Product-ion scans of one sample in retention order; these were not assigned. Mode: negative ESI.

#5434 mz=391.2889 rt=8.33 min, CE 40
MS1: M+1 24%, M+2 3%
strong (>30%): 59.0126

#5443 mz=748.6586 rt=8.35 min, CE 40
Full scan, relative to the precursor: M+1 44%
strong (>30%): 83.0238
medium (5-30%): 68.9945 112.9843 301.7768

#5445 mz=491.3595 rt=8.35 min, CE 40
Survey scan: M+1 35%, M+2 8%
strong (>30%): 86.1064 177.2037 188.8483 301.7903

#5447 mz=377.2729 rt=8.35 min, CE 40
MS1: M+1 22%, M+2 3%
strong (>30%): 153.7384 215.6490 269.1783 301.7689 301.8115
medium (5-30%): 131.2991

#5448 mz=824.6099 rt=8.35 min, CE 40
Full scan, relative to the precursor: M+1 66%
strong (>30%): 115.9194
medium (5-30%): 61.9871 100.9324 158.9744 301.7948
weak (<5%): 59.0128 71.0127 116.9269

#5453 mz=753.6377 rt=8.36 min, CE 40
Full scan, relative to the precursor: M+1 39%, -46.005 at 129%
strong (>30%): 61.9870 88.0029
medium (5-30%): 301.7903
weak (<5%): 87.0076

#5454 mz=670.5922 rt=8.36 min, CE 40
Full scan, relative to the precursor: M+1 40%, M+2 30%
strong (>30%): 301.7791
medium (5-30%): 54.9898 105.0148 139.8327 294.8231 557.1008

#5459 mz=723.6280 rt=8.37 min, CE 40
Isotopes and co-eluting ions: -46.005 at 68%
strong (>30%): 61.9870
medium (5-30%): 57.9746 88.0031 301.8046
weak (<5%): 301.7633

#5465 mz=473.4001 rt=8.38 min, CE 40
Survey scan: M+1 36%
strong (>30%): 473.3994
medium (5-30%): 121.9674 129.9974 218.9380 255.8295 301.7704 301.8062

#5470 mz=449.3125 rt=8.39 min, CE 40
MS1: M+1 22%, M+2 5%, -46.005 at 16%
strong (>30%): 52.4926 53.2362 230.6154 301.7896

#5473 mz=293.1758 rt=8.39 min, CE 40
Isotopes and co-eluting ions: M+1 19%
strong (>30%): 193.1593 220.1463 221.1543 236.1050 293.1769
medium (5-30%): 71.0126 96.9588 136.0882 177.0924 192.1144 249.1859
weak (<5%): 164.0835 205.1226 218.0948

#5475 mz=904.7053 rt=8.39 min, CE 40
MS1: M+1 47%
strong (>30%): 78.9580 255.2327 367.3563 830.6691
medium (5-30%): 119.8471 129.8398 206.1148 215.7533 227.2019 301.7915 395.3926 576.1668 690.8242

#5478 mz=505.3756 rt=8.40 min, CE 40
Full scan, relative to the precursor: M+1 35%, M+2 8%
strong (>30%): 59.0126
medium (5-30%): 301.7743 445.3541
weak (<5%): 301.8141

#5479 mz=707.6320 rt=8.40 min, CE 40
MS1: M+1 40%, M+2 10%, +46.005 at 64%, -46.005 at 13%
strong (>30%): 61.9873 664.6263
medium (5-30%): 59.0125 67.8860 80.1114 175.9840 261.7641 301.7924 337.3462 428.4531

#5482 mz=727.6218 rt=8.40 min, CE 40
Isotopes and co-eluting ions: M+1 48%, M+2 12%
strong (>30%): 61.9871

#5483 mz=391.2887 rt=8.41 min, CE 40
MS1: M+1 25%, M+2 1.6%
strong (>30%): 59.0125
weak (<5%): 301.7913

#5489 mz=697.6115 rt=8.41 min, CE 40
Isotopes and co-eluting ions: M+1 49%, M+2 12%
strong (>30%): 61.9870

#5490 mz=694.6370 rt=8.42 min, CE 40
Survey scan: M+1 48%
strong (>30%): 59.0125 634.6138
medium (5-30%): 237.2244 335.3336 378.3736 392.3915
weak (<5%): 70.9504 181.2253 200.9880 203.2365 301.8089 307.3713 313.7690 604.6046

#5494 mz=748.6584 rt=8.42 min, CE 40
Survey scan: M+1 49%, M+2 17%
strong (>30%): 83.0240
medium (5-30%): 68.9944 112.9848 301.7802
weak (<5%): 202.7949

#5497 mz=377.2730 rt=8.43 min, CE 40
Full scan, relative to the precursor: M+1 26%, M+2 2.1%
strong (>30%): 146.0559 169.2036 235.1840 301.7694 301.8112 336.3354 339.2509

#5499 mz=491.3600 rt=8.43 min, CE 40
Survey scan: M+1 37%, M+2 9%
strong (>30%): 301.7950
medium (5-30%): 58.0564 215.0607 379.9675

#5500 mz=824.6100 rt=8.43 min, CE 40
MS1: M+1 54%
strong (>30%): 61.9871 115.9194 158.9745
medium (5-30%): 181.9894 183.0154 307.7649 313.2659 327.3986 624.2057

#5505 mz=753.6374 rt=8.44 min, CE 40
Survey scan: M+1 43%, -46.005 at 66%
strong (>30%): 61.9870
medium (5-30%): 88.0030 301.7967
weak (<5%): 66.0852 80.9098 158.0505 167.8131 311.9359 330.1375 484.2823

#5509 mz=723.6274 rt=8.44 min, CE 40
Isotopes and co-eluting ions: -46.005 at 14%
strong (>30%): 61.9871
medium (5-30%): 301.7841

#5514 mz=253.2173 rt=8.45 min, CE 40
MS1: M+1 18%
strong (>30%): 253.2171
weak (<5%): 178.9814

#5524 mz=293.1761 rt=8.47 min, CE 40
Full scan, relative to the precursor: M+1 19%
strong (>30%): 193.1592 220.1465 221.1543 236.1051 293.1765
medium (5-30%): 71.0128 96.9589 136.0883 192.1151 205.1229 249.1858
weak (<5%): 79.9562 177.0907 218.0951

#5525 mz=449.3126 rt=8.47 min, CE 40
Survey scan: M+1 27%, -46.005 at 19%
strong (>30%): 77.9390 86.0165 301.7841 431.4644

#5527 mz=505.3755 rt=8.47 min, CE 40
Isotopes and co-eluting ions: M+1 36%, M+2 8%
strong (>30%): 59.0126
medium (5-30%): 301.8082 445.3550
weak (<5%): 331.2680

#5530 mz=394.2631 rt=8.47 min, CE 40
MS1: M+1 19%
strong (>30%): 61.9870
medium (5-30%): 53.0745 59.0126 223.2247 264.7491 301.7889

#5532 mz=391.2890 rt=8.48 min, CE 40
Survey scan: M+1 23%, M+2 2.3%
strong (>30%): 59.0125

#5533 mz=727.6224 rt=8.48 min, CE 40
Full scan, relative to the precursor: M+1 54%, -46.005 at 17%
strong (>30%): 61.9871
weak (<5%): 96.8975 301.7781 363.9568 606.1646

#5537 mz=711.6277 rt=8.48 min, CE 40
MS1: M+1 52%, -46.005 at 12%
strong (>30%): 61.9870
medium (5-30%): 301.7827
weak (<5%): 59.0126

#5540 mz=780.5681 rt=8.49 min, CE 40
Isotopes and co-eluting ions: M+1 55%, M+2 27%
strong (>30%): 61.9871
weak (<5%): 213.2383 301.7778 432.0632 486.2723

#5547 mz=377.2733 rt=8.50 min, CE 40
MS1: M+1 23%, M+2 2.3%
strong (>30%): 94.1246 115.9236 118.1195 130.0805 237.1625 301.8066

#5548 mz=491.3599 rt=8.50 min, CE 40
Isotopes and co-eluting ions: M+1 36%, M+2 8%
strong (>30%): 301.7921
medium (5-30%): 54.2704 54.8476 54.8742 87.1693 89.6368 92.0456

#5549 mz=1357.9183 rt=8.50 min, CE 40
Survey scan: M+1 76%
strong (>30%): 152.9951 253.2172 267.2336 657.4515 1357.9131
medium (5-30%): 96.9686 281.2479 301.7934 389.2112 403.2266 643.4304
weak (<5%): 158.0894 632.1893 957.3243

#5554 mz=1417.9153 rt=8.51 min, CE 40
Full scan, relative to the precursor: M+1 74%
strong (>30%): 253.2172 1417.9163
medium (5-30%): 152.9949 279.2330 305.2468
weak (<5%): 112.1486 134.9835 254.9443 301.7974 610.2020 775.1266 1305.4536

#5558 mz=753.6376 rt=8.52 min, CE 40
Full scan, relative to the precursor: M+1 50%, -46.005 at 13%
strong (>30%): 61.9871
medium (5-30%): 301.8054

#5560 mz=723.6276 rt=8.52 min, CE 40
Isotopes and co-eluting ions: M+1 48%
strong (>30%): 61.9871
weak (<5%): 98.0076 246.9671 251.1490 301.7819 623.9346

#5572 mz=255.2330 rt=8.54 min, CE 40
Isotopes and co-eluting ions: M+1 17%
strong (>30%): 255.2328

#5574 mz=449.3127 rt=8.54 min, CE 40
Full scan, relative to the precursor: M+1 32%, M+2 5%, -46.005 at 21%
strong (>30%): 116.0177 250.0728 254.0650 301.7706 301.8035

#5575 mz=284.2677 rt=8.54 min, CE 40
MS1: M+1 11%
strong (>30%): 284.2678
weak (<5%): 61.0881 75.9228 79.0893

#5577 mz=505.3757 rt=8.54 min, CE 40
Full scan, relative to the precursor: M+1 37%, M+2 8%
strong (>30%): 59.0125
medium (5-30%): 301.7946 445.3545

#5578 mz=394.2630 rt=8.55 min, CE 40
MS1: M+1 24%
strong (>30%): 61.9871 301.8098
medium (5-30%): 59.0127 301.7688

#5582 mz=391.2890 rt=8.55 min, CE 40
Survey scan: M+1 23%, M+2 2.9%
strong (>30%): 59.0126

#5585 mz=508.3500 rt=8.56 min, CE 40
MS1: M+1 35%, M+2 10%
strong (>30%): 61.9873 301.7955
medium (5-30%): 92.9958 95.9161 156.0134

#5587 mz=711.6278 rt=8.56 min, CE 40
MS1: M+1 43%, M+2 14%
strong (>30%): 61.9870
weak (<5%): 59.0126

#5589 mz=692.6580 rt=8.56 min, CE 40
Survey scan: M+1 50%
strong (>30%): 59.0125
medium (5-30%): 301.7869 632.6337
weak (<5%): 359.7012 382.7510 606.3232 670.8405

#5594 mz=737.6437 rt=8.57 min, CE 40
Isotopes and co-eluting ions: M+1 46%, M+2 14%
strong (>30%): 61.9870
weak (<5%): 301.7962

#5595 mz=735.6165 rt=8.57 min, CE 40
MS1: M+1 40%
strong (>30%): 59.0126 675.6424
medium (5-30%): 61.9874 67.0310 69.8921 301.7742 316.2713 419.4133

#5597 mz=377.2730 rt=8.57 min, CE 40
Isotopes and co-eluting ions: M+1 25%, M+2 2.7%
strong (>30%): 59.7828 71.4695 74.3357 129.4172 138.2200 237.4995 239.8392 301.7783 301.8136

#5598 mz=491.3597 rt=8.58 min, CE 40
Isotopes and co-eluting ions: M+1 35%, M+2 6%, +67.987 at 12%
strong (>30%): 301.7885
medium (5-30%): 61.9179 68.1107 75.9981 78.2807 82.2502 90.6665

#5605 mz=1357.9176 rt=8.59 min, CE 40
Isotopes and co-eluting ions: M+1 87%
strong (>30%): 152.9944 253.2174 267.2324 1357.9104
medium (5-30%): 96.9687 227.2015 281.2483 301.7930 389.2112 403.2276 407.2197 643.4343 657.4530 813.0746

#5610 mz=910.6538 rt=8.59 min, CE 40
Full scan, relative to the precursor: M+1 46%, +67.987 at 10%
strong (>30%): 281.2485 367.3582 828.6473
medium (5-30%): 86.9207 98.8689 165.1428 301.7811 379.7143

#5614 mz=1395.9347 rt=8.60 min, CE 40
strong (>30%): 152.9948 253.2173 1395.9297
medium (5-30%): 96.9686 277.2190 279.2329 281.2485 301.8095 389.2114 643.4377 667.4348 669.4489 671.4669 695.4719

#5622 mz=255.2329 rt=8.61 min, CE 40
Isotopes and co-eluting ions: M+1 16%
strong (>30%): 255.2328
weak (<5%): 63.8071

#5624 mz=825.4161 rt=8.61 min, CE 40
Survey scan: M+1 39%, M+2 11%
strong (>30%): 61.9870
medium (5-30%): 301.7879

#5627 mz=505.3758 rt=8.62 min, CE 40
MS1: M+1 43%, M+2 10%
strong (>30%): 59.0126
medium (5-30%): 301.7777 301.8195 445.3528
weak (<5%): 200.7693 211.7923 337.6627

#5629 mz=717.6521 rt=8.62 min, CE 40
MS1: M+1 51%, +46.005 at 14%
strong (>30%): 83.0241 301.7956 418.4052 627.5180 674.6498
medium (5-30%): 126.0927 264.9669 272.8027 318.6741 347.1182 364.9421

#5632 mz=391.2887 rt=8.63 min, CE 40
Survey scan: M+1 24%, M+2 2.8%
strong (>30%): 59.0125
medium (5-30%): 301.7851

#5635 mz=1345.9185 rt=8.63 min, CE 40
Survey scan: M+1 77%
strong (>30%): 152.9949 227.2013 253.2174 617.4178 671.4661 1345.9174
medium (5-30%): 96.9683 281.2488 363.1937 389.2097 407.2198 643.4333 645.4470
weak (<5%): 417.2401

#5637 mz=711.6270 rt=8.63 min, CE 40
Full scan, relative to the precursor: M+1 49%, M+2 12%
strong (>30%): 61.9870

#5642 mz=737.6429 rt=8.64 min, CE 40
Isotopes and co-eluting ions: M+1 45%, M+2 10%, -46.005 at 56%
strong (>30%): 61.9871

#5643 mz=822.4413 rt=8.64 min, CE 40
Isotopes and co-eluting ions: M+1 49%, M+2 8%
strong (>30%): 59.0126 61.9871
medium (5-30%): 301.7839 303.9501 539.0327 618.7977 724.2976
weak (<5%): 193.9720 368.8811 618.6175

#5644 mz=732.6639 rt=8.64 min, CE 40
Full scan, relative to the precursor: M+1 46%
strong (>30%): 83.0239
medium (5-30%): 301.7853

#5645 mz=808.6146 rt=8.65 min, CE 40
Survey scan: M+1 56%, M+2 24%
strong (>30%): 115.9195
medium (5-30%): 158.9745
weak (<5%): 100.9327

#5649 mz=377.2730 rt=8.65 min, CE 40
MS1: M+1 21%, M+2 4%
strong (>30%): 301.7654 301.8091
medium (5-30%): 58.3371 60.3921 76.8944 83.2597 84.3456 86.7912 90.3697 107.4461

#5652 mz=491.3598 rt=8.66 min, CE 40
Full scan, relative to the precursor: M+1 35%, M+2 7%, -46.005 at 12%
strong (>30%): 109.9705 125.9397 301.7745 301.8142 412.2127

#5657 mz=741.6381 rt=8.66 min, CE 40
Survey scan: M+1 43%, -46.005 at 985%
strong (>30%): 61.9871
medium (5-30%): 301.7848

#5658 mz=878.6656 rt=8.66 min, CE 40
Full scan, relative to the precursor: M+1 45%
strong (>30%): 301.7809 303.2331 395.3888
medium (5-30%): 78.9578 140.0102 261.0256 592.4296 626.9944 878.6646

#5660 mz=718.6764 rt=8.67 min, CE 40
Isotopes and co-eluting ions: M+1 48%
strong (>30%): 59.0126
medium (5-30%): 301.7951
weak (<5%): 91.2421 97.7556 105.2984 106.6069 200.5393 489.1717

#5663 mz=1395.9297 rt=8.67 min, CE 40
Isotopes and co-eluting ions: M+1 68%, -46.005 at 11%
strong (>30%): 152.9949 253.2177 1395.9270
medium (5-30%): 227.2015 254.2213 281.2485 282.2518 301.7740 301.8173 389.2104 667.4386 671.4692
weak (<5%): 254.9437 277.2181

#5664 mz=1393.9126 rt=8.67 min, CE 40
strong (>30%): 253.2173 1393.9146
medium (5-30%): 152.9950 281.2483 301.8098
weak (<5%): 154.8777 253.1866 254.9443 301.7675 389.2100 801.4113 829.4458

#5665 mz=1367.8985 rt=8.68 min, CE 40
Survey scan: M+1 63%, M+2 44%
strong (>30%): 253.2175 1367.8976
medium (5-30%): 152.9950 227.2016 254.9440 281.2490
weak (<5%): 151.9875 152.0000 158.1074 178.9214 253.2481 301.7914 310.9702 775.3762

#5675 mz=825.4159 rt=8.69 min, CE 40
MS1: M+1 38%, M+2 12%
strong (>30%): 61.9871
weak (<5%): 301.7851 317.9669 332.7263 353.4371

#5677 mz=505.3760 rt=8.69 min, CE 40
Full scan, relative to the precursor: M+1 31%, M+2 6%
strong (>30%): 59.0125
medium (5-30%): 301.7897
weak (<5%): 331.2688 445.3524

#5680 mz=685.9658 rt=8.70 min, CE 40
strong (>30%): 253.2171 281.2482
medium (5-30%): 78.9581 152.9949 254.2211 282.2531 301.7959 389.2101
weak (<5%): 69.9856 98.9875

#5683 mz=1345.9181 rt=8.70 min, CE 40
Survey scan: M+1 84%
strong (>30%): 152.9948 227.2014 253.2174 281.2486 617.4197 671.4665 1345.9170
medium (5-30%): 96.9685 363.1945 389.2099 407.2205 417.2413 643.4355 645.4500

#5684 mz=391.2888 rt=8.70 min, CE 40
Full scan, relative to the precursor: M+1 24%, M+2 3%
strong (>30%): 59.0126

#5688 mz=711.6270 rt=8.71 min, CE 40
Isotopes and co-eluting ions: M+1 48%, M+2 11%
strong (>30%): 61.9871

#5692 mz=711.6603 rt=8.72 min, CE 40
strong (>30%): 61.9870

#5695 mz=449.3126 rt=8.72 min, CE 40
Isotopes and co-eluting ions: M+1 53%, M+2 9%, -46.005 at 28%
strong (>30%): 162.8419 172.8190 208.1310 227.9132 301.7907 374.4539

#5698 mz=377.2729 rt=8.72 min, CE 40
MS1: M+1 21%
strong (>30%): 84.0612 95.8404 142.5718 142.6671 147.7703 242.7510 301.8054
medium (5-30%): 91.5761 100.2101 140.1956

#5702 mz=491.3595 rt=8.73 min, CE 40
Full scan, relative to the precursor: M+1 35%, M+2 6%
strong (>30%): 52.5850 58.1078 58.3263 69.5098 112.6674 174.4582 200.5262 257.3527 301.7668 301.8062

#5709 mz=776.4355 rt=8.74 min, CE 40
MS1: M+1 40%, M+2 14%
strong (>30%): 451.4516 776.4348
medium (5-30%): 301.7918
weak (<5%): 86.9981 338.6597

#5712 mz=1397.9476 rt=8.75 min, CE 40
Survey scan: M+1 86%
strong (>30%): 152.9949 253.2172 279.2329 1397.9475
medium (5-30%): 96.9685 281.2487 301.7857 389.2101 407.2215 415.2259 643.4347 669.4509 671.4671 697.4818

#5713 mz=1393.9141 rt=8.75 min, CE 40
strong (>30%): 253.2174 1393.9150
medium (5-30%): 152.9949 281.2487 801.4094
weak (<5%): 154.8767 254.9441 389.2104 829.4381

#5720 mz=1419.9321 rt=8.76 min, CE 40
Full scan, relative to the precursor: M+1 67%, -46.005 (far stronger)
strong (>30%): 253.2176 1419.9323
medium (5-30%): 152.9951 279.2336 281.2479
weak (<5%): 214.9514 254.9448 301.7860 373.2036 801.3997 829.4451 833.9337 855.4496 874.0021

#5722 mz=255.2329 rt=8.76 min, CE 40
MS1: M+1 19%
strong (>30%): 255.2328
weak (<5%): 78.0582

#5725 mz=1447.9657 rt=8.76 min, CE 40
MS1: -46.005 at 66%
strong (>30%): 152.9948 253.2169 279.2339 281.2487
medium (5-30%): 254.2211 280.2363 282.2516 301.7763 389.2117 671.4678 693.4534 698.4870 719.4548 720.4652

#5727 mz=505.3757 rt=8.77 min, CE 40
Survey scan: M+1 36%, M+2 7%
strong (>30%): 59.0126
medium (5-30%): 445.3558

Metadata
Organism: Homo sapiens
Mass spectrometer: Thermo Q Exactive HF hybrid Orbitrap
Study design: Human A549 lung cells were infected with the obligate intracellular bacterium Rickettsia parkeri or mock-infected, and analysed by metabolomics and lipidomics after 4 days. The aim was to find host metabolic pathways depleted in infected cells that match pathways predicted to be lost in Rickettsiaceae.
Strain: A549
Time: 4 days
Treatment: mock infection (DMEM only)
Material: A549 cells
Study: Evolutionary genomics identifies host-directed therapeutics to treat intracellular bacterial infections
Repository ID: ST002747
